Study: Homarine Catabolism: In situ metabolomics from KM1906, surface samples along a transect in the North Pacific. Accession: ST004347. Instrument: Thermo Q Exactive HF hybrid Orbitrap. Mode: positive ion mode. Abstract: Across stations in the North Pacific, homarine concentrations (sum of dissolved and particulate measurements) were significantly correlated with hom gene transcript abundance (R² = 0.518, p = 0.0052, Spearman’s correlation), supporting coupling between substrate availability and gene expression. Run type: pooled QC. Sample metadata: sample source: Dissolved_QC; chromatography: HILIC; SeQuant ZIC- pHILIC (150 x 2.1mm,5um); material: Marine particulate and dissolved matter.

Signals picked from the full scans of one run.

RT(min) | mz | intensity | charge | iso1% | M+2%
0.53 | 343.296 | 4.9e4 | - | - | -
0.53 | 188.027 | 1.8e4 | - | - | -
0.53 | 129.091 | 1.7e4 | - | - | -
0.53 | 288.254 | 1.5e4 | - | - | -
0.53 | 94.053 | 1.5e4 | - | - | -
0.55 | 154.086 | 1.5e4 | - | - | -
0.58 | 262.238 | 1.6e4 | - | - | -
0.58 | 304.285 | 1.5e4 | - | - | -
0.60 | 215.164 | 1.5e4 | - | - | -
0.61 | 244.264 | 3.1e4 | - | - | -
0.61 | 399.395 | 1.8e4 | - | - | -
0.61 | 240.233 | 1.5e4 | - | - | -
0.63 | 189.149 | 1.5e4 | - | - | -
0.64 | 255.075 | 3.7e4 | - | - | -
0.64 | 339.088 | 2.9e4 | - | - | -
0.64 | 166.975 | 2.5e4 | - | - | -
0.64 | 227.590 | 1.9e4 | - | - | -
0.64 | 422.870 | 1.8e4 | - | - | -
0.64 | 257.071 | 1.7e4 | - | - | -
0.64 | 213.114 | 1.6e4 | - | - | -
0.67 | 191.111 | 1.9e4 | - | - | -
0.67 | 288.254 | 1.9e4 | - | - | -
0.67 | 268.155 | 1.9e4 | - | - | -
0.69 | 256.059 | 3.1e4 | - | - | -
0.69 | 186.034 | 2.0e4 | - | - | -
0.69 | 332.280 | 1.5e4 | - | - | -
0.71 | 709.516 | 2.3e4 | - | - | -
0.71 | 313.176 | 2.2e4 | - | - | -
0.71 | 234.134 | 2.0e4 | - | - | -
0.71 | 100.040 | 1.8e4 | - | - | -
0.71 | 330.265 | 1.6e4 | - | - | -
0.71 | 278.904 | 1.5e4 | - | - | -
0.74 | 314.148 | 2.8e4 | - | - | -
0.74 | 270.038 | 1.8e4 | - | - | -
0.74 | 170.118 | 1.6e4 | - | - | -
0.74 | 164.067 | 1.6e4 | - | - | -
0.75 | 126.075 | 2.2e4 | - | - | -
0.75 | 166.050 | 1.7e4 | - | - | -
0.75 | 202.144 | 1.6e4 | - | - | -
0.77 | 141.114 | 8.2e4 | - | - | -
0.77 | 180.102 | 1.5e4 | - | - | -
0.79 | 227.586 | 1.8e4 | - | - | -
0.79 | 126.092 | 1.8e4 | - | - | -
0.79 | 343.154 | 1.8e4 | - | - | -
0.79 | 228.123 | 1.6e4 | - | - | -
0.82 | 198.149 | 1.8e4 | - | - | -
0.82 | 420.332 | 1.6e4 | - | - | -
0.82 | 164.107 | 1.5e4 | - | - | -
0.83 | 139.988 | 4.5e4 | - | - | -
0.85 | 117.066 | 1.6e4 | - | - | -
0.87 | 60.058 | 1.6e4 | - | - | -
0.87 | 275.176 | 1.5e4 | - | - | -
0.90 | 129.091 | 1.5e4 | - | - | -
0.93 | 318.028 | 3.3e4 | - | - | -
0.93 | 145.170 | 1.7e4 | - | - | -
0.94 | 84.058 | 3.2e4 | - | - | -
0.94 | 153.077 | 1.8e4 | - | - | -
0.94 | 171.102 | 1.5e4 | - | - | -
0.96 | 212.033 | 3.6e4 | - | - | -
0.96 | 227.582 | 1.8e4 | - | - | -
0.96 | 537.167 | 1.6e4 | - | - | -
0.96 | 120.056 | 1.5e4 | - | - | -
0.97 | 243.207 | 2.2e4 | - | - | -
0.97 | 117.091 | 1.7e4 | - | - | -
0.97 | 302.306 | 1.7e4 | - | - | -
0.97 | 150.092 | 1.6e4 | - | - | -
0.97 | 148.035 | 1.5e4 | - | - | -
0.97 | 130.123 | 1.5e4 | - | - | -
0.99 | 208.128 | 4.1e4 | - | - | -
0.99 | 334.945 | 1.9e4 | - | - | -
0.99 | 209.154 | 1.8e4 | - | - | -
0.99 | 242.063 | 1.7e4 | - | - | -
0.99 | 108.045 | 1.7e4 | - | - | -
0.99 | 213.094 | 1.5e4 | - | - | -
1.01 | 243.055 | 4.1e4 | - | - | -
1.01 | 383.114 | 1.8e4 | - | - | -
1.01 | 399.395 | 1.6e4 | - | - | -
1.02 | 215.164 | 1.7e4 | - | - | -
1.02 | 226.211 | 1.6e4 | - | - | -
1.02 | 306.182 | 1.5e4 | - | - | -
1.04 | 366.373 | 1.8e4 | - | - | -
1.05 | 680.481 | 2.4e4 | - | - | -
1.05 | 399.110 | 1.8e4 | - | - | -
1.05 | 123.056 | 1.7e4 | - | - | -
1.05 | 275.278 | 1.6e4 | - | - | -
1.05 | 343.155 | 1.6e4 | - | - | -
1.05 | 198.149 | 1.6e4 | - | - | -
1.07 | 416.374 | 1.5e4 | - | - | -
1.08 | 478.866 | 2.4e4 | - | - | -
1.10 | 213.114 | 1.7e4 | - | - | -
1.10 | 213.065 | 1.7e4 | - | - | -
1.10 | 218.937 | 1.6e4 | - | - | -
1.10 | 278.212 | 1.5e4 | - | - | -
1.12 | 318.301 | 2.0e4 | - | - | -
1.12 | 126.066 | 1.8e4 | - | - | -
1.12 | 227.578 | 1.5e4 | - | - | -
1.15 | 234.186 | 3.3e4 | - | - | -
1.15 | 355.369 | 2.7e4 | - | - | -
1.15 | 117.066 | 1.7e4 | - | - | -
1.19 | 278.904 | 2.2e4 | - | - | -
1.19 | 73.040 | 1.5e4 | - | - | -
1.21 | 193.134 | 2.2e4 | - | - | -
1.21 | 165.139 | 1.9e4 | - | - | -
1.21 | 100.040 | 1.7e4 | - | - | -
1.21 | 240.171 | 1.6e4 | - | - | -
1.21 | 133.064 | 1.6e4 | - | - | -
1.22 | 141.114 | 8.6e4 | - | - | -
1.22 | 149.014 | 1.5e4 | - | - | -
1.24 | 131.163 | 2.0e4 | - | - | -
1.24 | 80.949 | 1.5e4 | - | - | -
1.26 | 185.117 | 1.5e4 | - | - | -
1.27 | 170.154 | 1.6e4 | - | - | -
1.27 | 552.872 | 1.6e4 | - | - | -
1.27 | 330.264 | 1.5e4 | - | - | -
1.29 | 256.166 | 2.4e4 | - | - | -
1.29 | 172.097 | 1.7e4 | - | - | -
1.31 | 474.894 | 3.2e4 | - | - | -
1.31 | 334.311 | 1.9e4 | - | - | -
1.34 | 371.327 | 2.1e4 | - | - | -
1.34 | 425.267 | 1.6e4 | - | - | -
1.35 | 400.888 | 6.7e4 | - | - | -
1.35 | 240.919 | 1.8e4 | - | - | -
1.35 | 316.285 | 1.6e4 | - | - | -
1.37 | 437.346 | 1.5e4 | - | - | -
1.40 | 354.052 | 2.8e4 | - | - | -
1.40 | 776.233 | 2.3e4 | 1 | 64 | -
1.40 | 382.877 | 2.1e4 | - | - | -
1.40 | 193.095 | 1.8e4 | - | - | -
1.40 | 185.184 | 1.6e4 | - | - | -
1.41 | 554.177 | 5.7e4 | 1 | 51 | -
1.41 | 480.158 | 4.5e4 | - | - | -
1.41 | 702.215 | 3.5e4 | - | - | -
1.41 | 256.264 | 3.4e4 | - | - | -
1.41 | 297.042 | 2.0e4 | - | - | -
1.41 | 399.892 | 2.0e4 | - | - | -
1.41 | 340.349 | 1.8e4 | - | - | -
1.41 | 367.998 | 1.7e4 | - | - | -
1.41 | 251.223 | 1.7e4 | - | - | -
1.41 | 198.149 | 1.6e4 | - | - | -
1.41 | 482.406 | 1.6e4 | - | - | -
1.41 | 381.384 | 1.6e4 | - | - | -
1.41 | 162.985 | 1.5e4 | - | - | -
1.43 | 537.167 | 8.3e4 | 1 | 46 | -
1.43 | 628.195 | 4.4e4 | - | - | -
1.43 | 391.074 | 3.8e4 | - | - | -
1.43 | 107.061 | 3.6e4 | - | - | -
1.43 | 463.131 | 3.0e4 | - | - | -
1.43 | 297.083 | 2.5e4 | - | - | -
1.43 | 312.041 | 2.3e4 | - | - | -
1.43 | 125.082 | 2.0e4 | - | - | -
1.43 | 371.102 | 1.8e4 | - | - | -
1.43 | 136.062 | 1.7e4 | - | - | -
1.43 | 124.112 | 1.6e4 | - | - | -
1.45 | 96.056 | 5.9e4 | - | - | -
1.45 | 389.112 | 3.5e4 | - | - | -
1.45 | 111.067 | 3.4e4 | - | - | -
1.45 | 106.066 | 2.9e4 | - | - | -
1.45 | 123.056 | 2.9e4 | - | - | -
1.45 | 84.056 | 2.6e4 | - | - | -
1.45 | 560.472 | 2.5e4 | - | - | -
1.45 | 97.051 | 2.4e4 | - | - | -
1.45 | 120.081 | 2.1e4 | - | - | -
1.45 | 610.185 | 2.1e4 | - | - | -
1.45 | 532.441 | 2.1e4 | - | - | -
1.45 | 406.139 | 1.5e4 | - | - | -
1.45 | 367.332 | 1.5e4 | - | - | -
1.46 | 182.118 | 1.9e4 | - | - | -
1.48 | 223.064 | 3.1e4 | - | - | -
1.48 | 153.077 | 1.8e4 | - | - | -
1.48 | 246.243 | 1.7e4 | - | - | -
1.49 | 488.302 | 2.6e4 | - | - | -
1.49 | 73.040 | 1.6e4 | - | - | -
1.51 | 319.139 | 6.0e4 | - | - | -
1.51 | 364.197 | 5.6e4 | - | - | -
1.51 | 289.176 | 2.9e4 | - | - | -
1.51 | 327.009 | 2.2e4 | - | - | -
1.51 | 302.306 | 2.0e4 | - | - | -
1.53 | 246.149 | 4.3e4 | - | - | -
1.53 | 473.266 | 3.8e4 | - | - | -
1.53 | 111.117 | 2.3e4 | - | - | -
1.53 | 334.234 | 2.2e4 | - | - | -
1.53 | 329.006 | 2.1e4 | - | - | -
1.54 | 199.170 | 6.2e4 | - | - | -
1.54 | 322.186 | 3.4e4 | - | - | -
1.54 | 121.029 | 3.3e4 | - | - | -
1.54 | 186.186 | 3.0e4 | - | - | -
1.54 | 243.159 | 2.6e4 | - | - | -
1.54 | 294.155 | 2.5e4 | - | - | -
1.54 | 330.264 | 2.2e4 | - | - | -
1.54 | 288.254 | 2.0e4 | - | - | -
1.54 | 304.176 | 1.6e4 | - | - | -
1.54 | 343.155 | 1.6e4 | - | - | -
1.54 | 218.937 | 1.5e4 | - | - | -
1.56 | 213.185 | 3.3e4 | - | - | -
1.56 | 296.207 | 2.8e4 | - | - | -
1.56 | 286.238 | 2.5e4 | - | - | -
1.57 | 205.144 | 7.8e4 | - | - | -
1.57 | 167.143 | 3.7e4 | - | - | -
1.57 | 269.148 | 3.7e4 | - | - | -
1.57 | 267.196 | 2.8e4 | - | - | -
1.57 | 277.099 | 2.4e4 | - | - | -
1.57 | 219.048 | 2.3e4 | - | - | -
1.57 | 116.053 | 2.2e4 | - | - | -
1.57 | 228.150 | 2.0e4 | - | - | -
1.57 | 81.071 | 1.6e4 | - | - | -
1.59 | 292.223 | 8.8e4 | - | - | -
1.59 | 87.045 | 8.8e4 | - | - | -
1.59 | 213.149 | 8.1e4 | - | - | -
1.59 | 258.207 | 6.1e4 | - | - | -
1.59 | 280.176 | 5.7e4 | - | - | -
1.59 | 153.128 | 4.6e4 | - | - | -
1.59 | 249.185 | 3.7e4 | - | - | -
1.59 | 227.103 | 3.7e4 | - | - | -
1.59 | 105.043 | 3.7e4 | - | - | -
1.59 | 266.160 | 3.4e4 | - | - | -
1.59 | 282.170 | 3.3e4 | - | - | -
1.59 | 328.224 | 3.1e4 | - | - | -
1.59 | 256.191 | 3.1e4 | - | - | -
1.59 | 254.139 | 3.1e4 | - | - | -
1.59 | 279.181 | 2.9e4 | - | - | -
1.59 | 308.207 | 2.3e4 | - | - | -
1.59 | 298.238 | 2.1e4 | - | - | -
1.59 | 241.180 | 2.1e4 | - | - | -
1.61 | 171.138 | 8.8e4 | - | - | -
1.61 | 222.170 | 7.4e4 | - | - | -
1.61 | 185.154 | 7.1e4 | - | - | -
1.61 | 272.143 | 7.0e4 | - | - | -
1.61 | 199.133 | 6.7e4 | - | - | -
1.61 | 313.997 | 6.7e4 | - | - | -
1.61 | 316.189 | 6.5e4 | - | - | -
1.61 | 250.165 | 6.0e4 | - | - | -
1.61 | 236.073 | 5.4e4 | - | - | -
1.61 | 354.099 | 5.2e4 | - | - | -
1.61 | 236.165 | 5.2e4 | - | - | -
1.61 | 294.191 | 2.7e4 | - | - | -
1.61 | 225.185 | 2.2e4 | - | - | -
1.61 | 225.135 | 2.2e4 | - | - | -
1.62 | 157.123 | 8.2e4 | - | - | -
1.62 | 233.112 | 8.2e4 | - | - | -
1.62 | 280.212 | 8.0e4 | - | - | -
1.62 | 316.212 | 8.0e4 | - | - | -
1.62 | 261.121 | 7.3e4 | - | - | -
1.62 | 211.170 | 6.1e4 | - | - | -
1.62 | 119.086 | 5.1e4 | - | - | -
1.62 | 391.961 | 4.3e4 | - | - | -
1.62 | 237.185 | 4.3e4 | - | - | -
1.62 | 140.011 | 4.1e4 | - | - | -
1.62 | 310.223 | 4.0e4 | - | - | -
1.62 | 293.196 | 3.7e4 | - | - | -
1.62 | 269.175 | 3.7e4 | - | - | -
1.62 | 274.165 | 3.4e4 | - | - | -
1.62 | 233.175 | 3.3e4 | - | - | -
1.62 | 272.222 | 3.3e4 | - | - | -
1.62 | 246.134 | 3.1e4 | - | - | -
1.62 | 330.228 | 3.1e4 | - | - | -
1.62 | 318.228 | 3.1e4 | - | - | -
1.62 | 302.197 | 2.9e4 | - | - | -
1.62 | 270.207 | 2.8e4 | - | - | -
1.62 | 193.159 | 2.6e4 | - | - | -
1.62 | 205.123 | 2.6e4 | - | - | -
1.62 | 493.328 | 2.2e4 | - | - | -
1.64 | 249.170 | 4.2e4 | - | - | -
1.64 | 105.045 | 4.2e4 | - | - | -
1.64 | 192.123 | 3.8e4 | - | - | -
1.64 | 294.228 | 2.7e4 | - | - | -
1.64 | 189.149 | 2.5e4 | - | - | -
1.65 | 266.197 | 6.6e4 | - | - | -
1.65 | 309.228 | 5.2e4 | - | - | -
1.65 | 239.164 | 4.9e4 | - | - | -
1.65 | 213.113 | 3.8e4 | - | - | -
1.65 | 223.170 | 3.8e4 | - | - | -
1.65 | 135.117 | 3.6e4 | - | - | -
1.65 | 353.937 | 3.4e4 | - | - | -
1.65 | 155.047 | 3.2e4 | - | - | -
1.65 | 115.112 | 2.2e4 | - | - | -
1.67 | 197.154 | 7.9e4 | - | - | -
1.67 | 244.155 | 5.9e4 | - | - | -
1.67 | 286.202 | 5.0e4 | - | - | -
1.67 | 258.170 | 4.6e4 | - | - | -
1.67 | 260.222 | 4.2e4 | - | - | -
1.67 | 288.181 | 4.1e4 | - | - | -
1.67 | 326.254 | 3.9e4 | - | - | -
1.67 | 314.233 | 3.8e4 | - | - | -
1.67 | 168.110 | 3.5e4 | - | - | -
1.67 | 253.180 | 3.4e4 | - | - | -
1.67 | 248.164 | 3.4e4 | - | - | -
1.67 | 227.567 | 3.0e4 | - | - | -
1.67 | 147.081 | 3.0e4 | - | - | -
1.67 | 282.191 | 3.0e4 | - | - | -
1.67 | 312.217 | 2.9e4 | - | - | -
1.68 | 123.081 | 8.9e4 | - | - | -
1.68 | 177.149 | 8.2e4 | - | - | -
1.68 | 172.170 | 7.6e4 | - | - | -
1.68 | 296.243 | 7.0e4 | - | - | -
1.68 | 91.042 | 5.6e4 | - | - | -
1.68 | 287.179 | 5.6e4 | - | - | -
1.68 | 197.117 | 5.4e4 | - | - | -
1.68 | 237.091 | 4.7e4 | - | - | -
1.68 | 255.102 | 4.4e4 | - | - | -
1.68 | 209.117 | 4.1e4 | - | - | -
1.68 | 151.097 | 3.9e4 | - | - | -
1.68 | 242.176 | 3.3e4 | - | - | -
1.68 | 316.249 | 3.0e4 | - | - | -
1.70 | 155.071 | 7.7e4 | - | - | -
1.70 | 225.149 | 7.4e4 | - | - | -
1.70 | 233.079 | 7.1e4 | - | - | -
1.70 | 178.123 | 7.1e4 | - | - | -
1.70 | 174.113 | 7.1e4 | - | - | -
1.70 | 268.212 | 6.6e4 | - | - | -
1.70 | 177.112 | 6.5e4 | - | - | -
1.70 | 157.086 | 6.0e4 | - | - | -
1.70 | 214.144 | 5.2e4 | - | - | -
1.70 | 145.123 | 5.2e4 | - | - | -
1.70 | 302.233 | 4.9e4 | - | - | -
1.70 | 246.207 | 4.7e4 | - | - | -
1.70 | 221.154 | 4.5e4 | - | - | -
1.70 | 77.039 | 4.3e4 | - | - | -
1.70 | 304.212 | 4.0e4 | - | - | -
1.70 | 179.143 | 3.9e4 | - | - | -
1.70 | 229.144 | 3.6e4 | - | - | -
1.70 | 187.097 | 3.6e4 | - | - | -
1.70 | 179.107 | 3.6e4 | - | - | -
1.70 | 193.123 | 3.6e4 | - | - | -
1.70 | 113.060 | 3.3e4 | - | - | -
1.70 | 203.107 | 3.1e4 | - | - | -
1.70 | 99.045 | 2.9e4 | - | - | -
1.70 | 147.117 | 2.8e4 | - | - | -
1.70 | 276.181 | 2.5e4 | - | - | -
1.70 | 151.148 | 2.2e4 | - | - | -
1.71 | 183.138 | 7.8e4 | - | - | -
1.71 | 111.045 | 5.9e4 | - | - | -
1.71 | 232.191 | 5.4e4 | - | - | -
1.71 | 335.979 | 4.6e4 | - | - | -
1.71 | 136.112 | 4.5e4 | - | - | -
1.71 | 199.097 | 4.1e4 | - | - | -
1.71 | 237.149 | 3.7e4 | - | - | -
1.71 | 177.128 | 3.6e4 | - | - | -
1.71 | 71.050 | 3.5e4 | - | - | -
1.71 | 346.223 | 3.5e4 | - | - | -
1.71 | 224.149 | 3.1e4 | - | - | -
1.71 | 284.222 | 2.9e4 | - | - | -
1.71 | 223.133 | 2.8e4 | - | - | -
1.71 | 276.217 | 2.7e4 | - | - | -
1.71 | 360.181 | 2.3e4 | - | - | -
1.73 | 226.144 | 5.4e4 | - | - | -
1.73 | 260.186 | 5.3e4 | - | - | -
1.73 | 105.070 | 5.2e4 | - | - | -
1.73 | 133.101 | 5.0e4 | - | - | -
1.73 | 290.233 | 4.8e4 | - | - | -
1.73 | 81.071 | 4.6e4 | - | - | -
1.73 | 204.160 | 4.5e4 | - | - | -
1.73 | 396.917 | 4.5e4 | - | - | -
1.73 | 127.112 | 4.2e4 | - | - | -
1.73 | 177.091 | 4.1e4 | - | - | -
1.73 | 236.186 | 4.0e4 | - | - | -
1.73 | 190.123 | 3.6e4 | - | - | -
1.73 | 188.107 | 3.4e4 | - | - | -
1.73 | 199.054 | 3.3e4 | - | - | -
1.73 | 187.133 | 2.9e4 | - | - | -
1.73 | 192.102 | 2.7e4 | - | - | -
1.74 | 247.111 | 5.7e4 | - | - | -
1.74 | 216.123 | 4.8e4 | - | - | -
1.74 | 215.164 | 4.5e4 | - | - | -
1.74 | 129.091 | 4.4e4 | - | - | -
1.74 | 290.196 | 4.3e4 | - | - | -
1.74 | 235.170 | 3.6e4 | - | - | -
1.74 | 318.028 | 3.4e4 | - | - | -
1.74 | 273.254 | 3.2e4 | - | - | -
1.74 | 329.280 | 3.1e4 | - | - | -
1.74 | 98.061 | 2.9e4 | - | - | -
1.76 | 154.123 | 6.8e4 | - | - | -
1.76 | 172.146 | 5.5e4 | - | - | -
1.76 | 145.134 | 4.3e4 | - | - | -
1.76 | 235.081 | 2.8e4 | - | - | -
1.77 | 204.123 | 5.3e4 | - | - | -
1.77 | 164.107 | 4.9e4 | - | - | -
1.77 | 170.154 | 3.4e4 | - | - | -
1.77 | 227.128 | 3.4e4 | - | - | -
1.77 | 72.045 | 3.1e4 | - | - | -
1.77 | 151.076 | 2.7e4 | - | - | -
1.79 | 218.139 | 8.9e4 | - | - | -
1.79 | 121.102 | 8.8e4 | - | - | -
1.79 | 150.092 | 8.5e4 | - | - | -
1.79 | 131.107 | 8.5e4 | - | - | -
1.79 | 146.118 | 8.1e4 | - | - | -
1.79 | 237.196 | 7.1e4 | - | - | -
1.79 | 137.096 | 6.6e4 | - | - | -
1.79 | 232.155 | 5.2e4 | - | - | -
1.79 | 288.217 | 5.0e4 | - | - | -
1.79 | 113.097 | 4.6e4 | - | - | -
1.79 | 210.134 | 4.6e4 | - | - | -
1.79 | 254.223 | 4.3e4 | - | - | -
1.79 | 251.128 | 3.9e4 | - | - | -
1.79 | 217.191 | 3.9e4 | - | - | -
1.79 | 195.123 | 3.8e4 | - | - | -
1.79 | 99.081 | 3.5e4 | - | - | -
1.79 | 381.348 | 3.2e4 | - | - | -
1.79 | 318.239 | 2.9e4 | - | - | -
1.80 | 168.138 | 8.8e4 | - | - | -
1.80 | 379.332 | 8.1e4 | - | - | -
